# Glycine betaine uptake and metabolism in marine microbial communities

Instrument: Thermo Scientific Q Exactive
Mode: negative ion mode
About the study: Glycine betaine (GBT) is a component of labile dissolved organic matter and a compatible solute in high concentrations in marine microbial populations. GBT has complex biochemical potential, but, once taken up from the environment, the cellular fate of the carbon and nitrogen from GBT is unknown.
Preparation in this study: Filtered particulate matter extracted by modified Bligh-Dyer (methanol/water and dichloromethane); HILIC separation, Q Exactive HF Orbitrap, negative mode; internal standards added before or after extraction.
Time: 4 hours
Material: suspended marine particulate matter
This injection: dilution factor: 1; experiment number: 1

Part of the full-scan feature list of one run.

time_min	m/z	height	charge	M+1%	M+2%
7.86	115.0391	9.1e4	-	-	-
7.88	92.0242	4.0e5	-	-	-
7.88	301.8888	2.4e5	-	-	-
7.88	107.0239	2.1e5	-	-	-
7.88	307.6776	1.9e5	-	-	-
7.88	162.0664	1.7e5	-	-	-
7.89	145.0510	6.0e5	-	-	-
7.89	120.0556	4.5e5	-	-	-
7.89	131.0353	4.3e5	-	-	-
7.89	105.0447	3.8e5	-	-	-
7.89	148.0506	3.6e5	-	-	-
7.89	171.0668	3.3e5	-	-	-
7.89	157.0512	3.2e5	-	-	-
7.89	158.8442	3.1e5	-	-	-
7.89	133.0510	2.9e5	-	-	-
7.89	121.0508	2.8e5	-	-	-
7.89	123.0553	2.8e5	-	-	-
7.89	186.0780	2.1e5	-	-	-
7.89	198.0780	1.8e5	-	-	-
7.91	160.8422	5.3e5	-	-	-
7.91	365.6498	1.5e5	-	-	-
7.91	340.8473	1.5e5	-	-	-
7.92	222.7646	3.8e5	-	-	-
7.92	162.8401	2.9e5	-	-	-
7.92	60.9733	1.9e5	-	-	-
7.94	65.0133	4.8e5	-	-	-
7.94	61.0270	3.2e5	-	-	-
7.94	163.0617	2.6e5	-	-	-
7.94	124.0506	2.5e5	-	-	-
7.94	99.0189	2.1e5	-	-	-
7.94	122.0349	2.0e5	-	-	-
7.94	138.0663	1.9e5	-	-	-
7.94	95.0239	1.4e5	-	-	-
7.95	298.6862	5.5e5	-	-	-
7.95	296.6887	4.9e5	-	-	-
7.95	181.8416	4.3e5	-	-	-
7.95	179.8436	2.5e5	-	-	-
7.95	122.0845	1.9e5	-	-	-
7.95	286.7312	1.5e5	-	-	-
7.95	184.0068	1.2e5	-	-	-
7.95	294.6903	1.0e5	-	-	-
7.97	221.8955	3.0e5	-	-	-
7.97	82.0286	2.9e5	-	-	-
7.97	390.8217	2.8e5	-	-	-
7.97	370.6473	2.3e5	-	-	-
7.97	171.8470	2.3e5	-	-	-
7.97	303.8866	2.2e5	-	-	-
7.97	366.6478	2.1e5	-	-	-
7.97	63.9995	1.9e5	-	-	-
7.97	394.8175	1.5e5	-	-	-
7.98	199.1699	1.5e5	-	-	-
8.00	228.0231	2.0e5	-	-	-
8.00	368.6477	1.8e5	-	-	-
8.00	367.6478	1.6e5	-	-	-
8.00	76.9688	1.1e5	-	-	-
8.03	61.0040	2.7e5	-	-	-
8.03	80.9215	2.4e5	-	-	-
8.03	137.9396	9.3e4	-	-	-
8.04	184.0854	1.9e5	-	-	-
8.04	139.0156	1.4e5	-	-	-
8.04	112.9981	8.1e4	-	-	-
8.07	98.0236	2.4e5	-	-	-
8.07	171.1383	1.7e5	-	-	-
8.07	114.0186	1.6e5	-	-	-
8.09	82.0399	6.5e5	-	-	-
8.09	163.0617	5.5e5	-	-	-
8.09	136.0506	5.3e5	-	-	-
8.09	148.0507	4.6e5	-	-	-
8.09	130.0400	4.6e5	-	-	-
8.09	121.0509	4.4e5	-	-	-
8.09	186.0780	4.3e5	-	-	-
8.09	171.0669	4.1e5	-	-	-
8.09	96.9106	4.0e5	-	-	-
8.09	81.0446	4.0e5	-	-	-
8.09	133.0509	3.9e5	-	-	-
8.09	159.0667	3.6e5	-	-	-
8.09	94.9126	3.6e5	-	-	-
8.09	147.0667	3.2e5	-	-	-
8.09	124.0505	3.0e5	-	-	-
8.09	224.7626	2.7e5	-	-	-
8.09	118.0400	2.6e5	-	-	-
8.09	173.0825	2.6e5	-	-	-
8.09	220.7667	1.9e5	-	-	-
8.09	162.0665	1.9e5	-	-	-
8.09	146.0715	1.8e5	-	-	-
8.09	146.0238	9.8e4	-	-	-
8.11	293.1761	1.5e5	-	-	-
8.14	61.0273	2.8e5	-	-	-
8.14	301.6733	1.3e5	-	-	-
8.15	96.9687	1.2e5	-	-	-
8.21	215.0739	2.0e5	-	-	-
8.21	308.6763	1.7e5	-	-	-
8.21	131.0834	1.0e5	-	-	-
8.25	304.6805	4.5e5	-	-	-
8.26	60.8696	6.8e5	-	-	-
8.26	107.0240	1.3e5	-	-	-
8.28	61.0170	3.2e5	-	-	-
8.28	339.9044	2.9e5	-	-	-
8.28	284.2681	1.2e5	-	-	-
8.31	302.6828	3.5e5	-	-	-
8.31	118.0400	3.0e5	-	-	-
8.31	131.0353	2.5e5	-	-	-
8.31	130.0401	2.4e5	-	-	-
8.31	157.0511	1.6e5	-	-	-
8.31	147.0667	1.3e5	-	-	-
8.32	61.0269	3.0e5	-	-	-
8.32	89.0232	1.0e5	-	-	-
8.34	95.0239	1.1e5	-	-	-
8.34	256.2365	1.0e5	-	-	-
8.34	115.0390	9.4e4	-	-	-
8.36	87.0077	9.6e4	-	-	-
8.39	80.0105	1.3e5	-	-	-
8.40	60.9785	2.2e5	-	-	-
8.42	151.0617	1.8e5	-	-	-
8.42	92.0494	1.3e5	-	-	-
8.44	92.0242	3.8e5	-	-	-
8.44	68.0130	2.8e5	-	-	-
8.44	99.0188	1.1e5	-	-	-
8.45	65.0133	4.7e5	-	-	-
8.45	148.0507	3.2e5	-	-	-
8.45	82.0399	3.2e5	-	-	-
8.45	107.0433	2.8e5	-	-	-
8.45	122.0348	1.9e5	-	-	-
8.45	124.0506	1.7e5	-	-	-
8.45	177.0776	1.4e5	-	-	-
8.45	162.0665	1.3e5	-	-	-
8.47	163.8956	1.3e5	-	-	-
8.50	133.0510	3.0e5	-	-	-
8.50	136.0506	3.0e5	-	-	-
8.50	228.0223	2.0e5	-	-	-
8.50	107.0240	1.7e5	-	-	-
8.50	90.0086	1.5e5	-	-	-
8.50	61.0075	1.4e5	-	-	-
8.50	164.0822	1.2e5	-	-	-
8.52	91.0290	6.2e5	-	-	-
8.52	131.0353	4.0e5	-	-	-
8.52	76.9902	1.7e5	-	-	-
8.53	121.0508	4.6e5	-	-	-
8.53	130.0401	4.1e5	-	-	-
8.53	163.0618	3.9e5	-	-	-
8.53	157.0511	3.9e5	-	-	-
8.53	134.0350	3.3e5	-	-	-
8.53	186.0780	3.3e5	-	-	-
8.53	123.0553	3.1e5	-	-	-
8.53	159.0668	3.1e5	-	-	-
8.53	144.0558	2.2e5	-	-	-
8.53	189.0776	2.0e5	-	-	-
8.53	172.0622	1.9e5	-	-	-
8.53	146.0715	1.8e5	-	-	-
8.53	213.0889	1.4e5	-	-	-
8.53	216.0889	1.2e5	-	-	-
8.53	215.1286	1.2e5	-	-	-
8.55	139.0157	1.2e5	-	-	-
8.56	180.9574	2.2e5	-	-	-
8.56	137.0347	1.0e5	-	-	-
8.58	120.0556	4.6e5	-	-	-
8.58	171.0669	4.5e5	-	-	-
8.58	198.0781	2.1e5	-	-	-
8.58	147.0667	1.9e5	-	-	-
8.58	175.0618	1.7e5	-	-	-
8.58	136.0395	1.2e5	-	-	-
8.58	284.2682	1.1e5	-	-	-
8.59	105.0447	3.8e5	-	-	-
8.59	118.0400	3.8e5	-	-	-
8.59	132.9833	2.8e5	-	-	-
8.59	148.9611	1.6e5	-	-	-
8.59	246.9297	1.6e5	-	-	-
8.59	172.9761	1.4e5	-	-	-
8.61	337.9064	6.3e5	-	-	-
8.61	138.0663	1.8e5	-	-	-
8.61	173.0824	1.3e5	-	-	-
8.61	129.0912	8.8e4	-	-	-
8.61	185.0827	8.6e4	-	-	-
8.64	116.9275	5.1e5	-	-	-
8.64	140.9646	2.3e5	-	-	-
8.64	164.0346	1.6e5	-	-	-
8.64	256.2363	1.3e5	-	-	-
8.66	228.0198	1.9e5	-	-	-
8.66	76.9688	1.2e5	-	-	-
8.67	103.9978	2.1e5	-	-	-
8.67	156.9423	1.8e5	-	-	-
8.69	112.9981	1.2e5	-	-	-
8.69	138.0187	1.1e5	-	-	-
8.71	123.9010	4.3e5	-	-	-
8.71	210.0591	1.5e5	-	-	-
8.72	136.8766	1.4e5	-	-	-
8.72	141.0005	1.3e5	-	-	-
8.72	125.8990	1.3e5	-	-	-
8.72	114.0186	1.1e5	-	-	-
8.72	150.0413	1.1e5	-	-	-
8.74	110.0348	1.9e5	-	-	-
8.74	228.0246	1.9e5	-	-	-
8.74	138.8743	1.6e5	-	-	-
8.74	293.1761	1.5e5	-	-	-
8.74	146.0239	1.3e5	-	-	-
8.75	198.9238	1.4e5	-	-	-
8.75	115.0390	1.1e5	-	-	-
8.75	136.0121	1.0e5	-	-	-
8.77	346.8721	2.2e5	-	-	-
8.77	348.8699	2.0e5	-	-	-
